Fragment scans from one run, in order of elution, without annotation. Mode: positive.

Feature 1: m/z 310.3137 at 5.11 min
310.312   100
72.080   10
71.090   4
113.080   3
127.089   3

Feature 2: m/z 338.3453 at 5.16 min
338.346   100
256.265   63
257.259   11
100.075   9
298.318   8
123.105   7
171.846   7
124.115   7
124.938   7
205.047   7
156.956   6
172.165   4

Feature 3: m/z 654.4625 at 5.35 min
111.081   100
654.464   77
298.312   47
81.069   26
282.319   24
127.076   13
520.406   12
299.316   10
594.440   10
163.075   9
71.085   9
297.135   8
133.062   7
521.406   7
105.046   7
79.054   6
562.418   6
85.101   6
424.343   5
595.448   5
552.426   5
478.393   5
394.338   5
268.295   5
272.069   4
109.028   4
137.060   4
112.083   4

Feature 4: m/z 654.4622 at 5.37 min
111.080   100
654.464   54
298.310   49
637.444   11
394.334   11
520.406   10
81.070   10
552.439   7
297.140   7
85.100   6
282.311   6
99.080   5
322.312   5
79.054   5
127.077   5
424.347   5
244.078   5
535.432   5
299.300   5
264.889   4
283.319   4
227.026   4
135.081   4
145.047   4
137.062   4
143.086   4
594.445   4
476.376   4

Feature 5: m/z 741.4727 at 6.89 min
663.458   100
495.266   76
607.394   60
439.204   41
551.329   37
383.142   29
664.463   28
496.272   20
608.398   17
440.204   12
552.332   12
327.079   10
251.042   9
384.146   5
147.112   5
363.176   4
307.112   4
665.480   4
685.438   3
664.338   3
609.382   3
328.084   3
385.147   2
519.387   2
497.282   2
105.069   2
161.139   2
665.427   2

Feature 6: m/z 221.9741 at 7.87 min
149.131   100
88.969   17
115.981   14
121.100   14
91.060   13
133.907   12
130.908   11
90.938   11
136.126   11
106.053   10
185.963   10
105.068   9
108.092   9
107.085   8
93.071   8
135.116   8
134.955   8
151.929   8
167.952   8
109.067   8
168.966   7
136.950   7
198.995   7
135.913   6
153.962   5

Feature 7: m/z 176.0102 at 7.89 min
95.008   100
104.014   44
116.006   28
86.003   21
125.010   17
146.007   11
96.004   10
86.993   9
76.998   4
116.996   3
107.993   2
97.994   2
109.987   2
77.983   2
137.001   2
97.005   2
147.005   2
136.987   1
118.945   1
107.002   1
108.992   1
118.994   1
79.022   1
78.921   1
86.967   1
95.103   1

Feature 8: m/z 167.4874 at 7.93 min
100.000   100
108.017   57
102.000   50
109.009   36
100.990   31
138.992   17
133.989   16
120.981   12
111.006   10
96.016   10
88.008   10
111.046   9
88.969   9
110.009   8
100.138   8
103.974   8
93.947   7
88.985   7
138.020   7
141.000   7
154.946   6
126.916   6
134.918   6
135.983   5
111.083   5
77.940   5
130.988   5
155.023   5

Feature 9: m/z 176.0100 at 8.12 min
95.009   100
86.004   69
104.016   40
86.994   20
116.004   19
95.998   17
125.011   10
76.989   8
118.001   7
116.997   6
147.007   6
103.993   6
146.008   5
87.992   5
102.953   4
137.002   4
120.961   4
91.869   2

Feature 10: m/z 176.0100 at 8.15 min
95.009   100
104.015   40
116.007   18
86.994   13
86.001   12
76.997   11
125.009   7
95.999   7
116.992   6
89.980   5
87.994   5
116.148   5
93.071   4
118.000   3
154.977   3
96.995   3
137.142   3
118.945   3
87.920   3
146.008   3
79.019   2

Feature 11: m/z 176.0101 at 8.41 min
95.010   100
104.014   29
86.001   21
125.012   13
116.006   13
146.004   9
77.997   8
96.001   4
77.024   4
92.870   4
117.999   4
99.006   2
86.975   2

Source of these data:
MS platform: Maxis II HD Bruker q-TOF
Run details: run type: standard; material: 1-(3-hydroxy-3-methylpent-4-enyl)-2,5,5,8a-tetramethyl-3,4,4a,6,7,8-hexahydro-1H-naphthalen-2-ol
Study: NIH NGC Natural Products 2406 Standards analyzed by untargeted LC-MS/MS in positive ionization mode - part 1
